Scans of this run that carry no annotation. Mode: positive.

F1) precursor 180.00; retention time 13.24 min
60.050 0.151
73.029 1.000
91.055 0.558
93.973 0.378

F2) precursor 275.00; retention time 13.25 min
93.070 0.535
104.106 0.354
116.063 0.299
119.079 0.303
122.971 0.615
126.994 0.234
131.086 0.238
133.931 0.321
149.132 0.508
184.075 0.376
211.149 0.403
215.182 0.203
239.993 0.322
257.171 1.000

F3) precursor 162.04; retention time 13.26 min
57.932 0.106
70.066 0.165
73.028 1.000
85.028 0.085
98.961 0.127
99.967 0.070
114.958 0.075
116.070 0.926
147.105 0.084

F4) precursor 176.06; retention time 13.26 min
93.904 0.834
134.928 1.000
158.097 0.361
161.139 0.728

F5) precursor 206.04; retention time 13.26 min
160.096 1.000

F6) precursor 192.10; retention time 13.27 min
55.056 0.192
122.107 1.000
130.030 0.442
136.122 0.604

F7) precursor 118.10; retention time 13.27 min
58.064 1.000
59.073 0.390
59.930 0.136
61.929 0.064
71.928 0.079
72.937 0.125
76.935 0.112
89.941 0.038

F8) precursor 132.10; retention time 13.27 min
55.933 0.181
61.927 0.148
62.928 1.000
71.928 0.183
72.927 0.046
73.936 0.354
84.937 0.050
90.900 0.154
90.942 0.154
102.949 0.328
103.956 0.549

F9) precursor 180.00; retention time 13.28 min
73.026 0.548
108.081 1.000

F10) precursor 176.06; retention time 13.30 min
100.957 0.119
146.094 1.000

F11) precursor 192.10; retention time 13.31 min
57.935 0.990
98.963 0.647
105.066 1.000
135.113 0.378

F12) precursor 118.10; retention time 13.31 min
55.936 0.066
56.046 0.044
58.065 1.000
59.073 0.212
59.930 0.133
61.927 0.116
72.938 0.267
76.932 0.264

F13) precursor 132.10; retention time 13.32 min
61.928 0.165
62.928 1.000
72.930 0.248
73.939 0.083

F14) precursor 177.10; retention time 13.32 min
59.929 0.099
65.040 0.428
79.052 0.227
91.052 0.351
93.070 0.373
94.898 0.782
95.086 0.166
121.025 0.621
121.104 0.514
133.104 0.098
135.118 0.296
135.925 1.000
149.023 0.500
159.081 0.107

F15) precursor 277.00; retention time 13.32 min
91.051 0.152
119.089 0.290
121.101 0.175
129.880 0.182
168.093 0.206
171.114 0.208
183.036 0.215
195.144 0.222
203.005 0.227
213.165 0.426
217.158 0.352
259.168 1.000
259.185 0.256
259.200 0.171

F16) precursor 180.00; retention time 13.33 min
67.053 1.000

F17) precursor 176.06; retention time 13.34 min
93.900 0.236
110.973 0.384
120.085 1.000
146.106 0.588
160.114 0.154

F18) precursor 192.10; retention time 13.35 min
110.065 0.226
122.099 0.358
134.101 1.000
136.127 0.630

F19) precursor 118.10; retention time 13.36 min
55.934 0.094
57.936 0.121
58.065 1.000
59.073 0.376
59.930 0.258
61.926 0.066
71.929 0.142
72.938 0.224
76.931 0.206
99.965 0.067

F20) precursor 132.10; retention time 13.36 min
61.929 0.101
62.929 1.000
72.939 0.073
86.095 0.079
90.903 0.081
103.956 0.337

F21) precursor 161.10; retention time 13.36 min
77.041 0.346
91.059 0.225
105.063 0.484
115.059 0.422
119.086 0.344
131.049 0.271
146.089 1.000

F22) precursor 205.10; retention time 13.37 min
56.962 0.098
81.071 0.116
91.054 0.185
93.067 0.187
105.072 0.099
107.051 0.134
115.958 0.070
119.081 0.106
119.089 0.159
121.099 0.142
123.080 1.000
131.080 0.222
149.022 0.513
149.052 0.197

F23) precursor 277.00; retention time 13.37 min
57.067 0.220
79.053 0.259
109.108 0.152
118.939 0.238
121.099 1.000
123.084 0.161
133.065 0.252
145.103 0.613
147.114 0.441
206.996 0.419
235.164 0.334
235.175 0.223
259.142 0.351
259.170 0.351

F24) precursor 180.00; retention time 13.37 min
81.066 1.000
105.062 0.569

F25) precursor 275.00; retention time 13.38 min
69.078 0.111
104.103 0.045
105.073 0.091
125.877 0.150
171.103 0.175
177.122 0.059
212.177 0.195
215.868 0.131
229.158 0.303
257.168 1.000
257.227 0.143
257.274 0.536

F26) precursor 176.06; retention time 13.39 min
93.900 0.313
134.928 1.000
146.102 0.650
148.117 0.262

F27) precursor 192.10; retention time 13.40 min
150.914 0.295
192.102 1.000

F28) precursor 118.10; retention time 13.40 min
57.933 0.045
58.065 1.000
59.072 0.187
59.930 0.070
61.929 0.070
72.939 0.091
76.932 0.102

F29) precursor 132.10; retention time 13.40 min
55.937 0.102
61.927 0.273
62.929 1.000
72.934 0.262
73.936 0.059
90.931 0.326
102.949 0.035
103.954 0.510
116.059 0.147

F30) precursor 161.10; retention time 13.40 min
77.040 0.903
105.074 0.667
119.086 0.473
133.060 0.750
133.098 1.000
145.086 0.261
146.073 0.393
146.090 0.524

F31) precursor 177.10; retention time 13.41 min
59.929 0.221
65.040 0.269
69.070 0.119
93.031 0.046
93.068 0.276
94.901 0.510
96.963 0.141
98.961 0.095
119.085 0.104
121.099 0.393
135.923 0.333
135.934 0.222
149.022 1.000
149.099 0.087

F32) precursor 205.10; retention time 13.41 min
69.033 0.062
91.048 0.071
91.057 0.141
95.081 0.108
116.055 0.120
119.086 0.054
123.080 1.000
129.070 0.140
143.081 0.044
145.105 0.089
149.136 0.060
163.147 0.032

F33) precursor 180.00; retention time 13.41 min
65.034 0.139
73.023 0.886
98.970 0.344
134.092 0.600
134.106 1.000

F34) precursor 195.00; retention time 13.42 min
65.038 0.095
67.054 0.035
77.039 0.568
79.053 0.082
81.069 0.036
93.034 0.168
93.071 0.049
95.049 0.789
121.028 0.771
123.080 0.095
135.121 0.072
139.040 0.083
149.059 0.453
167.069 1.000

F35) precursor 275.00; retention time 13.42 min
79.052 0.388
91.051 0.268
117.070 0.304
131.087 0.643
145.092 0.225
159.112 0.236
171.100 0.326
177.128 0.498
217.118 0.368
229.127 0.472
229.205 0.283
239.174 0.289
257.160 1.000
257.188 0.900

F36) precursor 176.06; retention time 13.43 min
57.934 0.229
93.902 0.073
134.895 0.175
160.102 1.000

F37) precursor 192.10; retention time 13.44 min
91.054 1.000
93.070 0.758
136.116 0.306

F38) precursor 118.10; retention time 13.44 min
58.065 1.000
59.073 0.252
59.929 0.214
61.928 0.200
72.079 0.066
72.939 0.080
76.931 0.277
104.936 0.048

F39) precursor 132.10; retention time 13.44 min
55.934 0.032
61.927 0.067
62.929 1.000
86.098 0.040
89.937 0.283
103.957 0.500

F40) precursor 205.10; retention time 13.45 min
55.052 0.042
65.036 0.030
95.081 0.037
105.071 0.096
117.958 0.102
123.079 1.000
145.101 0.090
149.020 0.069

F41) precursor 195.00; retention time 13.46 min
51.020 0.048
65.037 0.122
77.039 0.373
93.034 0.119
95.049 0.713
107.050 0.038
121.028 0.534
123.078 0.041
139.038 0.050
149.057 0.286
154.918 0.055
167.070 1.000

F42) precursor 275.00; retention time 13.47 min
79.055 0.346
91.055 0.975
119.085 0.319
121.102 0.321
133.104 0.337
159.114 0.369
177.089 0.389
184.078 0.330
194.992 0.272
215.153 1.000
245.136 0.610
254.136 0.466
257.148 0.312
257.190 0.625

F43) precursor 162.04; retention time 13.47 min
57.933 0.112
70.064 0.102
73.029 1.000
98.961 0.146
116.070 0.399
132.081 0.056
134.083 0.113

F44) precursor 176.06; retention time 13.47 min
79.052 0.204
119.086 1.000
120.082 0.753
128.058 0.259

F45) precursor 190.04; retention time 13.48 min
73.028 1.000

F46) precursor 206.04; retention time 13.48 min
123.077 1.000

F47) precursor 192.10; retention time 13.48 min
110.067 0.487
116.054 1.000

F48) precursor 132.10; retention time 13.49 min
62.929 1.000
72.928 0.134
73.934 0.030
90.902 0.067
103.954 0.436

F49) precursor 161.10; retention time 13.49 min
77.041 0.208
79.052 0.140
91.057 0.150
119.089 0.172
128.061 0.268
133.062 1.000
146.081 0.095
161.100 0.700

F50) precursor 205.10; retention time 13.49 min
119.082 0.282
123.079 1.000
133.060 0.196
147.082 0.130
149.028 0.174
162.064 0.091
163.116 0.046
175.073 0.504
177.122 0.071
187.152 0.049
190.097 0.049

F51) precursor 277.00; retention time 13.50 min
79.055 0.132
81.069 0.201
93.068 0.201
133.102 0.137
147.046 1.000
149.136 0.145
165.054 0.677
203.107 0.261
213.157 0.130
221.117 0.155
235.173 0.183
240.105 0.185
259.189 0.192
262.147 0.193

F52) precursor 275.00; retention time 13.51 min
55.053 0.164
67.057 0.091
83.089 0.505
129.067 0.126
141.063 0.131
145.104 1.000
151.005 0.272

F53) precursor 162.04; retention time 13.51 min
55.933 0.061
57.932 0.046
57.937 0.092
65.038 0.033
70.069 0.220
70.074 0.102
73.029 1.000
98.962 0.221
99.971 0.364
116.069 0.907
146.097 0.514
147.099 0.098

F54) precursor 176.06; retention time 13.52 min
131.076 1.000

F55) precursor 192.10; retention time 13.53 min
100.931 1.000

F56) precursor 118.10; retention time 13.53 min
58.065 1.000
59.073 0.242
59.930 0.268
61.927 0.075
72.936 0.101
72.947 0.063
76.931 0.084

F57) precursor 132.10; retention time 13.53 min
61.925 0.141
62.928 1.000
71.930 0.051
72.930 0.153
72.935 0.076
89.941 0.255
103.955 0.517

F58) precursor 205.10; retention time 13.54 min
67.053 0.061
119.081 0.033
123.079 1.000
130.061 0.068
131.087 0.068
145.099 0.198
159.116 0.113

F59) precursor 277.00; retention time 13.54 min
57.069 0.165
86.098 0.203
102.088 0.216
114.983 0.188
119.048 0.170
121.100 0.216
125.003 0.308
135.121 0.237
147.042 1.000
165.052 0.418
203.102 0.166
221.118 0.587
240.098 0.609
258.012 0.281

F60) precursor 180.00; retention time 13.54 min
136.080 1.000

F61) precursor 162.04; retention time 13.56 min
70.066 0.273
72.938 0.106
73.027 1.000
73.955 0.080
99.969 0.062
115.959 0.050
116.071 0.936
144.065 0.056
146.096 0.226

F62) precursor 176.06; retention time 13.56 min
106.072 0.444
115.056 0.308
160.118 1.000

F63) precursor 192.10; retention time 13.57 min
123.057 0.682
149.059 1.000
174.097 0.541

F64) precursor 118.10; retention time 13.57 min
55.054 0.039
55.934 0.039
57.934 0.105
58.065 1.000
59.071 0.315
59.930 0.092
61.928 0.041
72.937 0.062
76.932 0.145
89.940 0.031

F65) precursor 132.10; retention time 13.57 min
62.929 1.000
102.954 0.070
103.953 0.354

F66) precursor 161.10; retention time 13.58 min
91.052 0.312
91.059 0.113
95.086 0.058
105.067 0.244
115.056 0.128
133.099 0.137
161.100 1.000

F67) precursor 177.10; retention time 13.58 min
73.049 0.103
91.053 0.646
94.901 1.000
98.960 0.120
114.949 0.133
121.025 0.100
135.922 0.687
135.932 0.429
144.094 0.290
149.024 0.752
149.034 0.221

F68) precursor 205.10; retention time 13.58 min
67.055 0.045
79.057 0.073
91.056 0.039
93.071 0.053
95.084 0.040
115.052 0.059
123.080 1.000
131.082 0.078
145.099 0.082
149.022 0.092
205.101 0.078

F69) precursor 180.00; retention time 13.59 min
77.041 1.000

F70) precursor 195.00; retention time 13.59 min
51.021 0.097
65.037 0.136
77.038 0.632
93.033 0.163
93.072 0.036
95.049 0.850
121.027 1.000
123.078 0.093
123.088 0.064
139.037 0.089
149.058 0.529
161.090 0.047
163.073 0.072
167.070 0.937

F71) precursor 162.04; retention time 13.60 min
57.933 0.088
70.065 0.096
73.028 1.000
98.964 0.095
99.963 0.115
116.070 0.790
129.079 0.065
130.061 0.044
146.087 0.046
146.098 0.035
147.083 0.046

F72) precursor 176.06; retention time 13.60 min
79.049 0.122
92.906 0.990
107.074 0.142
145.089 0.330
147.088 0.498
148.120 1.000
160.112 0.693

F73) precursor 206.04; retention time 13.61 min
123.080 0.598
124.084 1.000

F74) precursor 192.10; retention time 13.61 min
136.078 1.000

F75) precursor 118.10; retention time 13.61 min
57.935 0.054
58.065 1.000
59.072 0.227
59.928 0.193
61.928 0.188
71.932 0.045
72.935 0.197
76.931 0.306

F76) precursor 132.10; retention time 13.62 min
61.926 0.101
62.929 1.000
63.930 0.082
89.937 0.049
90.900 0.380
102.952 0.052
103.955 0.506
132.101 0.059

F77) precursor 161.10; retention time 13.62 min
57.936 0.087
67.053 0.281
77.038 0.402
91.055 0.710
105.068 0.470
117.074 0.744
119.086 1.000
119.101 0.375
133.101 0.793
143.090 0.274
146.085 0.277
161.100 0.436

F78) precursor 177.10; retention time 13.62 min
59.930 0.045
65.039 0.116
91.055 0.082
94.897 0.494
117.938 0.063
121.024 0.063
121.034 0.095
128.059 0.033
131.086 0.165
135.079 0.033
135.925 0.235
135.935 0.067
149.021 1.000

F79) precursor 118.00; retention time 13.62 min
55.934 0.084
56.053 0.036
57.935 0.048
58.065 1.000
59.072 0.473
59.929 0.175
61.928 0.050
71.931 0.054
72.937 0.135
76.932 0.169
76.939 0.042
89.941 0.045

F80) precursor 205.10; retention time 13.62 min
65.036 0.053
79.051 0.065
95.084 0.043
105.068 0.045
123.080 1.000
145.105 0.053
149.023 0.217
162.071 0.056

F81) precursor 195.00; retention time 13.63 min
51.023 0.050
65.039 0.102
77.038 0.406
79.055 0.076
81.070 0.049
93.033 0.145
95.048 0.822
121.029 0.683
136.045 0.036
139.038 0.047
149.058 0.370
163.073 0.040
167.069 1.000

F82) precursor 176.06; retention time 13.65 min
117.078 1.000

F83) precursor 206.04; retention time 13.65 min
73.025 0.256
91.054 0.428
123.073 0.332
124.077 0.333
124.086 1.000

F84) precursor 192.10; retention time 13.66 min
135.082 0.747
136.084 1.000

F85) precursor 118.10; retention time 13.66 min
55.935 0.033
58.064 1.000
59.074 0.185
59.929 0.174
61.927 0.216
71.929 0.038
72.938 0.121
76.933 0.166

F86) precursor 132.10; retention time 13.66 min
55.934 0.092
62.929 1.000
63.926 0.049
72.936 0.079
90.905 0.149
103.942 0.094
103.954 0.173
103.960 0.063
103.967 0.031

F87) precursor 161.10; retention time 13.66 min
91.053 0.868
105.071 0.621
115.054 0.065
117.069 0.328
119.084 0.430
131.059 0.069
133.060 0.839
133.100 0.490
146.090 0.366
161.097 1.000

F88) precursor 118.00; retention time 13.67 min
55.939 0.033
58.065 1.000
59.073 0.280
59.927 0.059
59.931 0.047
61.927 0.082
72.937 0.117
76.932 0.160
89.933 0.070

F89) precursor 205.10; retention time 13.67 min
67.055 0.105
91.055 0.033
117.068 0.074
119.086 0.037
123.079 1.000
145.101 0.041

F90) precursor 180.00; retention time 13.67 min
165.088 1.000

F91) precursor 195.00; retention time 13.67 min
65.040 0.092
77.037 0.416
93.035 0.181
93.075 0.039
95.048 1.000
97.888 0.046
121.030 0.744
123.079 0.102
139.040 0.036
149.059 0.540
163.076 0.078
167.069 0.896
177.127 0.054

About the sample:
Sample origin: Mus musculus
MS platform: ABI Sciex 5600 TripleTOF
Study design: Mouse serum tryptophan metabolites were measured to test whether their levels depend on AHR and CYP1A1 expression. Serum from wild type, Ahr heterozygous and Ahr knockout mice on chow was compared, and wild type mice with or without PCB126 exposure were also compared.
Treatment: none (chow diet)
Genotype: Ahr heterozygous (Ahr+/-)
Material: serum
This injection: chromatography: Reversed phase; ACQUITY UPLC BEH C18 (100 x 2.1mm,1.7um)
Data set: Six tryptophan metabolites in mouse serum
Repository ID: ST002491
